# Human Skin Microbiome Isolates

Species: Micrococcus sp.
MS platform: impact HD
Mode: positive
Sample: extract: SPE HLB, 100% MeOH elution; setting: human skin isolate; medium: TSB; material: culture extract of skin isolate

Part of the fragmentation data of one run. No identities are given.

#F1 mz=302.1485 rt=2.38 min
<mz>70.0318 129.0762 130.0254 136.0518 147.0531 169.1122 197.1094 227.0868 233.1131 244.1135</mz>
<intensity>85 36 48 100 46 99 98 38 76 46</intensity>

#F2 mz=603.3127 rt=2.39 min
<mz>70.0320 136.0513 147.0532 169.1125 197.1101 233.1131 244.1142 245.1174 407.1854 603.3127</mz>
<intensity>6 10 18 14 20 7 100 14 9 18</intensity>

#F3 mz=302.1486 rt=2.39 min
<mz>70.0321 84.0139 130.0246 136.0514 147.0533 169.1128 197.1099 227.0865 233.1126 244.1141</mz>
<intensity>91 27 64 100 45 83 93 38 66 60</intensity>

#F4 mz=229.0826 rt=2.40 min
<mz>115.0265 125.0449 142.0418 153.0792 168.0489 181.0768 182.0633 183.0719 184.0751 229.0803</mz>
<intensity>5 27 4 5 3 59 5 100 8 4</intensity>

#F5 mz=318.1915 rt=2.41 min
<mz>70.0314 72.0478 84.0493 86.0652 110.0432 114.0645 120.0544 129.0771 130.0400 159.0905</mz>
<intensity>17 19 9 10 21 17 13 16 8 100</intensity>

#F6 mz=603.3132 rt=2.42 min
<mz>136.0512 147.0532 169.1124 197.1098 233.1130 244.1142 245.1173 261.1094 407.1859 603.3121</mz>
<intensity>11 18 14 19 7 100 15 6 9 17</intensity>

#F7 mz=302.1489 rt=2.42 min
<mz>70.0318 130.0245 136.0513 147.0535 169.1122 197.1093 227.0862 233.1118 244.1140 261.1090</mz>
<intensity>75 59 100 40 79 91 35 75 46 26</intensity>

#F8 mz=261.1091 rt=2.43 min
<mz>70.0320 86.0290 91.0245 98.9460 103.0257 120.0548 160.0889 170.0478 170.0748 187.1026</mz>
<intensity>12 6 6 7 13 100 12 21 10 10</intensity>

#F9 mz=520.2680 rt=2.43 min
<mz>70.0317 86.0294 127.0605 129.0769 155.0591 171.0556 183.1287 187.0879 226.1027 430.2217</mz>
<intensity>77 45 70 100 92 87 89 51 50 48</intensity>

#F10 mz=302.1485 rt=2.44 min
<mz>70.0320 84.0134 130.0247 136.0510 147.0529 169.1125 197.1098 227.0861 233.1124 244.1141</mz>
<intensity>83 28 57 100 37 93 87 33 77 53</intensity>

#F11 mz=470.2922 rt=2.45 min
<mz>70.0319 129.0768 130.0247 147.0537 155.0592 171.0551 183.1293 211.1265 260.1466 357.2046</mz>
<intensity>28 26 21 56 22 22 100 65 31 38</intensity>

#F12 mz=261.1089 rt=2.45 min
<mz>70.0317 86.0288 98.9457 103.0263 120.0546 160.0900 170.0472 170.0747 187.1035 215.0992</mz>
<intensity>8 7 10 13 100 16 23 10 11 6</intensity>

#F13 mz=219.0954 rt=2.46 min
<mz>91.0242 98.9468 103.0252 113.0081 118.0389 120.0547 121.0579 128.0326 129.0442 146.0734</mz>
<intensity>8 10 15 14 4 100 5 9 6 19</intensity>

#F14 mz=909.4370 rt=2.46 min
<mz>155.0588 189.0678 268.1165 286.1274 456.2067 553.2595 554.2632 610.2828 624.2992 909.4369</mz>
<intensity>15 15 17 53 15 89 22 31 20 100</intensity>

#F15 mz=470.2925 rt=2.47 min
<mz>70.0320 86.0655 129.0771 147.0531 155.0593 171.0557 183.1294 211.1263 260.1460 357.2044</mz>
<intensity>36 27 32 57 22 28 100 60 28 35</intensity>

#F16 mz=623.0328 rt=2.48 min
<mz>171.0555 331.9437 393.9637 413.9699 455.9825 475.9895 477.9850 540.0034 558.0153 623.0312</mz>
<intensity>14 12 21 14 18 21 39 100 34 90</intensity>

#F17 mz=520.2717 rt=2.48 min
<mz>70.0318 86.0659 127.0614 129.0768 155.0593 171.0552 183.1295 211.1261 292.1169 293.1020</mz>
<intensity>55 31 45 57 52 58 100 32 85 54</intensity>

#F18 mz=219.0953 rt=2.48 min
<mz>91.0236 98.9466 103.0260 113.0062 116.9585 118.0379 120.0545 128.0331 129.0452 146.0734</mz>
<intensity>9 7 22 9 5 4 100 10 5 20</intensity>

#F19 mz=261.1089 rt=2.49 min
<mz>86.0294 91.0238 98.9464 103.0256 120.0546 136.0512 160.0908 170.0473 170.0755 187.1037</mz>
<intensity>9 9 10 9 100 13 13 22 8 9</intensity>

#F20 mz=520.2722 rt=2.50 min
<mz>70.0320 127.0614 129.0772 136.0517 155.0591 171.0560 183.1293 211.1262 292.1171 293.1020</mz>
<intensity>47 29 49 27 38 36 100 27 69 48</intensity>

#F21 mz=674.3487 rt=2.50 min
<mz>70.0319 147.0530 155.0589 171.0556 189.0677 233.1126 244.1140 245.1165 261.1092 504.2417</mz>
<intensity>6 11 8 9 6 13 100 13 8 18</intensity>

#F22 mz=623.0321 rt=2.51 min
<mz>171.0553 393.9630 413.9705 415.9672 455.9827 475.9891 477.9854 540.0035 558.0143 623.0311</mz>
<intensity>16 24 13 14 20 21 41 100 32 91</intensity>

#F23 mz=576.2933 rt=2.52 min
<mz>70.0319 86.0295 127.0612 129.0772 155.0590 171.0555 189.0675 244.1138 358.6914 359.1923</mz>
<intensity>46 46 54 78 56 100 39 40 73 41</intensity>

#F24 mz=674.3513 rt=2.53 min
<mz>70.0318 147.0532 233.1125 244.1142 245.1174 261.1098 268.1516 407.1853 504.2419 505.2456</mz>
<intensity>5 12 14 100 13 7 5 5 17 5</intensity>

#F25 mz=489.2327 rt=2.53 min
<mz>70.0320 120.0545 129.0772 155.0588 171.0554 217.1165 244.1143 245.0988 246.1023 341.1719</mz>
<intensity>21 18 14 11 13 34 14 100 15 11</intensity>

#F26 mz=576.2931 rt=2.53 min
<mz>86.0293 86.0659 127.0611 129.0771 143.0578 155.0593 171.0551 242.0980 358.6913 359.1931</mz>
<intensity>43 37 42 79 40 53 100 39 90 40</intensity>

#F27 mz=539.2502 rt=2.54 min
<mz>70.0318 127.0613 129.0773 136.0516 155.0593 171.0554 233.1127 261.1100 279.1212 280.1243</mz>
<intensity>27 16 21 15 19 22 37 14 100 21</intensity>

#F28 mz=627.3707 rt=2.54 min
<mz>169.1124 183.1293 197.1096 211.1266 217.1011 244.1140 312.1807 318.1552 411.2535 627.3702</mz>
<intensity>35 33 63 40 100 78 71 54 88 62</intensity>

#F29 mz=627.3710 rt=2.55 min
<mz>169.1127 183.1296 197.1099 211.1268 217.1013 244.1140 312.1809 318.1557 411.2538 627.3705</mz>
<intensity>36 35 63 44 100 55 72 49 82 53</intensity>

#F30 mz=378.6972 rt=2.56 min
<mz>70.0321 84.0498 110.0437 127.0613 129.0769 155.0591 166.0397 234.1090 251.1353 263.1252</mz>
<intensity>25 30 90 24 80 27 38 24 45 100</intensity>

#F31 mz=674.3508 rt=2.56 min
<mz>70.0318 127.0612 129.0771 155.0589 171.0555 189.0675 233.1125 244.1142 245.1169 504.2416</mz>
<intensity>15 18 15 20 20 21 14 100 13 15</intensity>

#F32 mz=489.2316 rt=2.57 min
<mz>70.0320 120.0544 129.0771 155.0593 171.0558 217.1164 244.1147 245.0987 246.1020 341.1727</mz>
<intensity>24 19 15 10 11 38 17 100 15 11</intensity>

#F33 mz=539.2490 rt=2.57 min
<mz>70.0318 127.0611 129.0770 136.0516 155.0587 171.0557 233.1131 261.1082 279.1213 280.1245</mz>
<intensity>31 16 25 18 24 24 36 14 100 18</intensity>

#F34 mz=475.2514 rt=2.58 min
<mz>70.0319 116.0438 136.0513 169.1125 197.1100 233.1128 234.1156 261.1093 279.1210 376.1789</mz>
<intensity>33 27 63 55 59 100 20 48 34 17</intensity>

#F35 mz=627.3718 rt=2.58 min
<mz>169.1125 171.0557 183.1293 197.1103 211.1264 217.1013 312.1807 318.1559 411.2534 627.3703</mz>
<intensity>36 44 42 63 39 100 70 54 76 53</intensity>

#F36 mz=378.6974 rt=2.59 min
<mz>70.0322 84.0499 110.0439 120.0544 129.0769 166.0398 223.1392 234.1081 251.1357 263.1254</mz>
<intensity>24 30 76 22 80 39 19 24 37 100</intensity>

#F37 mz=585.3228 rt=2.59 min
<mz>70.0319 115.0595 127.0611 129.0766 155.0594 171.0559 197.1103 226.1023 486.2511 585.3218</mz>
<intensity>29 23 24 29 30 44 30 100 40 26</intensity>

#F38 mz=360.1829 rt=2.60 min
<mz>70.0320 110.0438 116.0434 120.0544 129.0771 155.0591 217.1158 230.1221 263.1256 264.1283</mz>
<intensity>73 17 25 50 18 14 54 13 100 16</intensity>

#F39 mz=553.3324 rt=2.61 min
<mz>70.0320 130.0248 147.0531 183.1295 211.1266 227.0867 244.1142 245.1175 310.2014 553.3319</mz>
<intensity>6 4 23 16 26 7 100 15 4 10</intensity>

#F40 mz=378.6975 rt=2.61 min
<mz>70.0319 84.0497 110.0439 120.0546 129.0770 166.0399 234.1080 251.1351 263.1253 264.1281</mz>
<intensity>22 32 86 21 82 42 21 40 100 21</intensity>

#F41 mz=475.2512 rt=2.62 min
<mz>70.0320 86.0656 116.0438 129.0767 136.0513 169.1125 197.1097 233.1128 261.1093 279.1210</mz>
<intensity>35 21 31 22 60 57 64 100 46 33</intensity>

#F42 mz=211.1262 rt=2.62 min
<mz>70.0318 86.0656 98.0310 114.0641 138.1033 153.0431 154.0508 155.1319 183.1294 211.1262</mz>
<intensity>31 24 24 13 53 14 100 17 30 31</intensity>

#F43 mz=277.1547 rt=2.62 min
<mz>70.0319 84.0135 86.0653 130.0244 147.0532 169.1124 183.1295 211.1267 227.0869 244.1146</mz>
<intensity>73 22 37 44 36 54 85 100 29 36</intensity>

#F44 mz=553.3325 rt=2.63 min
<mz>70.0317 147.0530 183.1298 199.0897 211.1266 227.0863 244.1141 245.1167 444.2410 553.3314</mz>
<intensity>10 26 20 6 29 8 100 14 6 8</intensity>

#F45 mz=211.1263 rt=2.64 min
<mz>70.0319 86.0660 98.0309 114.0644 138.1035 153.0434 154.0511 155.1316 183.1292 211.1265</mz>
<intensity>38 24 22 13 50 13 100 16 33 42</intensity>

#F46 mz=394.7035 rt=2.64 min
<mz>84.0136 86.0659 102.0263 132.0769 197.1101 241.1145 243.1187 269.1114 286.1387 371.2318</mz>
<intensity>44 62 55 76 53 92 58 49 92 100</intensity>

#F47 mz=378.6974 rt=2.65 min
<mz>70.0319 84.0496 86.0652 110.0435 120.0546 129.0768 166.0400 234.1086 251.1355 263.1245</mz>
<intensity>35 33 20 71 23 100 41 21 34 80</intensity>

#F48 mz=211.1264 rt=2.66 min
<mz>70.0319 86.0659 98.0308 114.0644 138.1038 153.0435 154.0511 155.1316 183.1295 211.1265</mz>
<intensity>61 18 29 41 65 14 100 18 37 60</intensity>

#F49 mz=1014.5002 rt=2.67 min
<mz>245.0812 582.3234 613.2670 646.3245 726.3519 882.4451 950.4999 951.5024 997.4742 1014.4982</mz>
<intensity>6 5 5 14 9 9 12 5 6 100</intensity>

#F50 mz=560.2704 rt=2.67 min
<mz>70.0320 120.0547 141.0785 169.0764 217.1165 245.0987 246.1019 316.1550 392.1748 560.2707</mz>
<intensity>9 14 26 38 7 100 14 8 10 9</intensity>

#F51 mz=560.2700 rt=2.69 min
<mz>70.0319 120.0546 141.0783 169.0761 217.1163 245.0985 246.1017 316.1550 392.1745 560.2700</mz>
<intensity>11 17 29 38 9 100 14 8 9 8</intensity>

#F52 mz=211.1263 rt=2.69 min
<mz>70.0318 72.0115 98.0310 114.0643 138.1036 154.0515 155.1314 166.1016 183.1292 211.1266</mz>
<intensity>79 19 31 61 71 72 12 15 35 100</intensity>

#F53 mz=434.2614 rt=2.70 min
<mz>70.0322 129.0770 147.0531 169.1127 216.1172 227.0869 244.1141 245.1163 315.1918 428.2714</mz>
<intensity>18 26 47 16 16 15 100 15 14 16</intensity>

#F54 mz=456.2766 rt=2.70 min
<mz>70.0318 115.0596 197.1100 198.1062 226.1024 242.1345 243.1194 260.1464 340.1775 357.2049</mz>
<intensity>33 37 47 41 100 77 52 32 28 84</intensity>

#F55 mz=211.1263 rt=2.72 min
<mz>70.0320 72.0112 98.0312 114.0642 138.1034 153.0430 154.0510 155.1319 183.1289 211.1263</mz>
<intensity>70 15 45 48 82 12 67 13 35 100</intensity>

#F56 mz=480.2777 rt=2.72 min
<mz>70.0317 127.0614 155.0591 156.0617 183.1293 240.1556 252.1200 337.2137 338.2176 365.2097</mz>
<intensity>15 19 100 11 66 20 25 45 11 16</intensity>

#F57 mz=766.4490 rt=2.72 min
<mz>129.0771 169.1127 197.1103 268.1519 399.2535 465.2416 564.3126 635.3516 764.4331 766.4485</mz>
<intensity>47 21 22 16 35 10 25 17 14 100</intensity>

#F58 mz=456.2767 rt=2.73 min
<mz>70.0321 86.0658 120.0543 129.0774 171.0547 183.1292 226.1026 242.1348 247.0957 357.2039</mz>
<intensity>90 65 95 100 57 44 69 60 44 42</intensity>

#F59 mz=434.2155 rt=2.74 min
<mz>70.0319 84.0496 110.0438 120.0544 129.0770 176.0981 226.1024 251.1355 263.1252 264.1284</mz>
<intensity>22 13 53 18 61 15 12 13 100 19</intensity>

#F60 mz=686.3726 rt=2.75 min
<mz>70.0318 127.0606 129.0772 155.0593 171.0555 181.0771 189.0674 199.0888 215.1222 444.2390</mz>
<intensity>48 47 53 65 88 66 53 51 47 100</intensity>

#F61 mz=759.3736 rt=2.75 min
<mz>155.0591 171.0560 189.0680 217.1200 340.1235 425.2168 453.2120 510.2349 756.3757 759.3749</mz>
<intensity>44 40 31 35 100 51 32 46 49 49</intensity>

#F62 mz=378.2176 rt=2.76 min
<mz>70.0319 86.0654 110.0438 120.0544 129.0770 155.0591 183.1296 244.1505 263.1255 337.2135</mz>
<intensity>45 23 34 100 54 57 36 85 30 36</intensity>

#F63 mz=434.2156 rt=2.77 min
<mz>70.0318 84.0497 110.0437 120.0546 129.0770 176.0978 251.1362 263.1252 264.1288 434.2158</mz>
<intensity>22 14 56 15 56 14 17 100 18 13</intensity>

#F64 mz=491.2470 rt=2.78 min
<mz>70.0320 116.0438 136.0513 183.1292 211.1265 233.1129 261.1095 263.1251 279.1212 376.1794</mz>
<intensity>46 43 72 68 68 100 52 79 39 19</intensity>

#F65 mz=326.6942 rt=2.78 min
<mz>70.0318 86.0660 130.0252 147.0533 169.1127 185.1452 197.1100 213.1424 227.0861 244.1141</mz>
<intensity>38 30 32 58 60 50 21 27 24 100</intensity>

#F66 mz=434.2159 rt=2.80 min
<mz>70.0319 84.0499 110.0437 120.0545 129.0773 169.0757 251.1361 263.1251 264.1284 434.2157</mz>
<intensity>25 14 57 22 66 16 18 100 21 14</intensity>

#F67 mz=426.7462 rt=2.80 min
<mz>70.0319 155.0593 169.1125 183.1296 197.1099 211.1266 215.1222 217.1165 244.1505 337.2138</mz>
<intensity>28 41 59 87 45 100 26 55 38 42</intensity>

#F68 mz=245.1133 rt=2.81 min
<mz>70.0318 98.0313 103.0260 120.0546 153.0433 154.0512 155.0540 172.0915 217.1168 245.1136</mz>
<intensity>16 6 7 50 12 100 7 19 8 7</intensity>

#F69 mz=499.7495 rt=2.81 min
<mz>86.0657 120.0542 129.0771 133.0358 155.0593 189.0677 229.0846 240.1189 369.1693 447.6992</mz>
<intensity>28 35 75 100 20 22 35 31 28 22</intensity>

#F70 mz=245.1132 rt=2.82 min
<mz>70.0319 98.0313 103.0253 120.0546 153.0434 154.0512 155.0548 172.0910 217.1166 245.1128</mz>
<intensity>13 6 7 51 15 100 6 17 7 6</intensity>

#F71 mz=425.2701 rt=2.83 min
<mz>70.0320 120.0544 155.0591 169.1125 183.1294 197.1100 211.1266 217.1167 244.1509 337.2144</mz>
<intensity>54 26 70 82 100 37 81 38 32 30</intensity>

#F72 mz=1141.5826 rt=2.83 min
<mz>444.2407 445.2445 585.2521 670.3438 680.3250 698.3383 699.3399 1009.5245 1010.5298 1141.5812</mz>
<intensity>31 7 11 10 5 35 13 8 5 100</intensity>

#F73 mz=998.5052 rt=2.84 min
<mz>155.0588 171.0564 189.0674 226.1022 314.1614 474.2059 684.3497 710.3547 866.4459 998.5084</mz>
<intensity>27 38 36 23 29 27 39 38 25 100</intensity>

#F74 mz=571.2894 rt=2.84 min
<mz>86.0657 120.0546 129.0771 133.0364 155.0598 171.0545 183.1299 189.0673 211.1272 251.1357</mz>
<intensity>92 59 95 72 58 73 100 57 89 60</intensity>

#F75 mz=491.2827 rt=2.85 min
<mz>70.0319 116.0437 120.0546 129.0771 136.0512 226.1385 227.0863 229.1385 230.1417 235.1282</mz>
<intensity>22 20 16 14 52 11 13 100 18 16</intensity>

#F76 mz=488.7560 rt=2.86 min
<mz>70.0319 116.0438 120.0544 136.0513 147.0531 227.0864 229.1386 230.1413 235.1286 244.1142</mz>
<intensity>9 10 6 19 7 9 100 8 14 21</intensity>

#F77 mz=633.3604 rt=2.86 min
<mz>86.0658 171.0556 183.1296 189.0676 211.1263 292.1175 293.1021 310.1284 339.1926 633.3604</mz>
<intensity>51 49 100 64 96 76 61 49 46 53</intensity>

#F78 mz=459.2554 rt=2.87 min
<mz>70.0319 98.0309 126.0294 169.1125 195.0941 197.1094 263.1257 264.1287 360.1834 361.1864</mz>
<intensity>24 8 10 32 6 18 100 22 64 19</intensity>

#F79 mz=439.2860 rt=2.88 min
<mz>70.0319 86.0654 98.0308 126.0296 183.1292 211.1263 229.1386 230.1417 326.1968 327.1999</mz>
<intensity>17 9 7 9 21 13 100 17 69 15</intensity>

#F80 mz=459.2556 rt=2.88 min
<mz>70.0319 98.0307 126.0293 155.0591 169.1122 197.1094 263.1251 264.1284 360.1828 361.1864</mz>
<intensity>24 8 10 5 34 19 100 19 59 17</intensity>

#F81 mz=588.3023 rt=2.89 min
<mz>70.0319 120.0545 166.0650 169.1126 181.0770 197.1098 209.0747 263.1250 264.1287 326.1608</mz>
<intensity>17 14 34 100 19 68 23 89 17 49</intensity>

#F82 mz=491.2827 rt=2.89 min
<mz>70.0318 116.0440 120.0546 129.0768 136.0512 217.1165 229.1382 244.1143 245.1136 246.1169</mz>
<intensity>12 8 22 13 9 11 10 12 100 15</intensity>

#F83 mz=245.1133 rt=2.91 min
<mz>70.0320 98.0311 103.0258 120.0545 153.0430 154.0512 155.0541 172.0912 217.1165 245.1140</mz>
<intensity>15 23 9 86 12 100 6 17 6 9</intensity>

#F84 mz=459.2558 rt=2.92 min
<mz>70.0321 98.0309 120.0545 126.0287 169.1126 197.1101 263.1250 264.1286 360.1827 361.1862</mz>
<intensity>24 8 8 11 35 18 100 17 53 18</intensity>

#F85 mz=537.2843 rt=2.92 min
<mz>70.0318 116.0440 129.0766 171.0555 217.1163 226.1389 227.0868 245.1125 302.1595 389.2104</mz>
<intensity>34 51 28 24 100 40 57 32 24 26</intensity>

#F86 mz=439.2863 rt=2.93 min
<mz>70.0319 86.0658 126.0293 129.0770 183.1293 211.1265 229.1388 230.1417 326.1970 327.2006</mz>
<intensity>23 12 9 9 26 14 100 16 59 13</intensity>

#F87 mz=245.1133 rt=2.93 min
<mz>70.0315 98.0309 103.0257 120.0546 153.0430 154.0511 155.0540 172.0918 217.1155 245.1140</mz>
<intensity>18 21 11 77 13 100 5 16 5 7</intensity>

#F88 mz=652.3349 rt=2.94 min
<mz>70.0319 136.0512 183.1296 211.1267 233.1129 279.1214 280.1252 374.1992 442.1913 652.3336</mz>
<intensity>11 21 28 38 14 100 19 12 12 15</intensity>

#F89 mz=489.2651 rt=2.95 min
<mz>70.0319 116.0439 129.0768 169.1127 197.1101 226.1390 263.1255 264.1286 326.1606 389.2109</mz>
<intensity>32 24 42 36 22 43 100 20 25 36</intensity>

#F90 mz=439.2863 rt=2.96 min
<mz>70.0321 86.0657 129.0771 183.1294 211.1263 226.1386 229.1386 230.1416 326.1970 327.2000</mz>
<intensity>33 18 15 70 36 14 100 16 55 14</intensity>

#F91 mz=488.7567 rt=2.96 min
<mz>70.0321 116.0440 129.0770 169.1127 197.1102 226.1389 263.1255 264.1288 326.1607 389.2118</mz>
<intensity>32 18 34 28 18 41 100 18 22 34</intensity>

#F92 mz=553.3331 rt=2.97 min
<mz>70.0319 86.0659 155.0954 183.0927 200.1209 228.1182 229.1387 230.1418 326.1971 327.2002</mz>
<intensity>6 5 5 5 28 7 94 13 100 23</intensity>

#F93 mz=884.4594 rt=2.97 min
<mz>171.0560 189.0680 229.0847 244.1149 342.1755 516.2827 597.2687 710.3563 711.3603 884.4585</mz>
<intensity>17 15 19 17 14 35 20 38 14 100</intensity>

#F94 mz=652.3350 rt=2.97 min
<mz>86.0650 120.0548 129.0770 136.0509 155.0591 171.0555 183.1294 189.0676 211.1273 279.1219</mz>
<intensity>38 38 40 57 45 59 49 37 46 100</intensity>

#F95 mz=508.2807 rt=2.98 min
<mz>136.0512 155.0593 183.1295 217.1167 233.1125 244.1504 245.1135 261.1095 337.2142 365.2101</mz>
<intensity>90 45 41 81 35 100 33 35 85 54</intensity>

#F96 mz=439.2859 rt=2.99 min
<mz>70.0318 86.0655 116.0437 183.1294 184.1327 211.1264 212.1300 229.1385 230.1416 326.1969</mz>
<intensity>20 4 4 55 8 25 4 100 17 6</intensity>

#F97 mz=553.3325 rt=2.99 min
<mz>70.0315 120.0540 129.0767 195.0944 200.1211 228.1172 229.1383 230.1411 326.1971 327.2003</mz>
<intensity>9 6 7 5 27 5 92 13 100 23</intensity>

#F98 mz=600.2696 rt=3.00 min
<mz>70.0318 86.0655 102.0262 181.0774 197.1102 209.0748 215.1216 263.1259 338.1252 423.2178</mz>
<intensity>39 57 62 60 83 89 46 46 100 43</intensity>

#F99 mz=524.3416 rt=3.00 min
<mz>70.0318 120.0545 136.0510 169.1121 183.1294 197.1096 217.1167 233.1123 245.1140 261.1094</mz>
<intensity>49 62 79 100 46 55 71 50 48 48</intensity>

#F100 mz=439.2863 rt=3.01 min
<mz>70.0318 86.0658 116.0437 183.1294 184.1326 211.1265 212.1296 229.1385 230.1416 326.1971</mz>
<intensity>29 7 8 69 11 34 5 100 16 6</intensity>
